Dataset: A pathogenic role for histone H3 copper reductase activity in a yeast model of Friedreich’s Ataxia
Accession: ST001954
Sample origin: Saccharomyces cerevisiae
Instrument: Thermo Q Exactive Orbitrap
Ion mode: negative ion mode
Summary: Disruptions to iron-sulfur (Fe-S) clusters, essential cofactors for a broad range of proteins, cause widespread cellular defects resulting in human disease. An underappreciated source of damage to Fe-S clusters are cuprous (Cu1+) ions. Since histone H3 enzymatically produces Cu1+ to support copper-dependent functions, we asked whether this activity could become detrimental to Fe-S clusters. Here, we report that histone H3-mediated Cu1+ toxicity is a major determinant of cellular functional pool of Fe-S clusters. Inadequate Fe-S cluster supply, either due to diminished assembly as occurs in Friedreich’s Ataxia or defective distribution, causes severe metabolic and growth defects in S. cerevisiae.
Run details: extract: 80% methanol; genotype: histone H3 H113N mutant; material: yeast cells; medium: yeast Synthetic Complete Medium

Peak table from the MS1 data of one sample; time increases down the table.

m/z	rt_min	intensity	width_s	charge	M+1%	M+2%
125.071	11.42	2.7e4	31	-	-	-
153.030	11.42	2.1e4	18	-	-	-
160.039	11.42	2.1e4	25	-	-	-
154.997	11.48	1.0e5	12	-	-	-
191.087	11.48	9.5e4	28	-	-	-
426.023	11.48	4.9e4	47	-	-	-
265.113	11.48	4.6e4	47	-	-	-
72.992	11.48	4.3e4	15	-	-	-
95.979	11.48	3.8e4	41	-	-	-
97.028	11.48	3.6e4	47	-	-	-
139.050	11.48	3.0e4	31	-	-	-
117.054	11.48	2.9e4	47	-	-	-
93.043	11.48	1.8e4	15	-	-	-
271.093	11.53	2.8e5	33	1	12	-
100.984	11.53	2.2e5	61	-	-	-
99.007	11.53	6.3e4	40	-	-	-
305.045	11.53	5.7e4	37	-	-	-
143.070	11.53	5.4e4	126	-	-	-
191.055	11.53	5.3e4	28	-	-	-
247.046	11.53	4.4e4	12	-	-	-
116.958	11.53	4.0e4	25	-	-	-
149.046	11.53	3.2e4	37	-	-	-
132.065	11.53	2.3e4	25	-	-	-
150.055	11.53	2.2e4	28	-	-	-
422.087	11.58	1.5e6	12	1	16	-
194.905	11.58	2.1e5	9	-	-	-
128.018	11.58	1.7e5	82	-	-	-
296.089	11.58	1.6e5	21	-	-	-
128.049	11.58	1.3e5	18	-	-	-
181.061	11.58	1.2e5	24	-	-	-
210.540	11.58	1.2e5	12	-	-	-
378.059	11.58	9.3e4	28	-	-	-
170.081	11.58	3.9e4	41	-	-	-
238.128	11.58	3.2e4	28	-	-	-
275.065	11.58	2.7e4	18	-	-	-
104.034	11.63	1.2e6	146	-	-	-
370.020	11.63	1.1e6	15	-	-	-
253.083	11.63	6.9e5	30	-	-	-
338.048	11.63	4.7e5	21	-	-	-
131.045	11.63	3.6e5	76	-	-	-
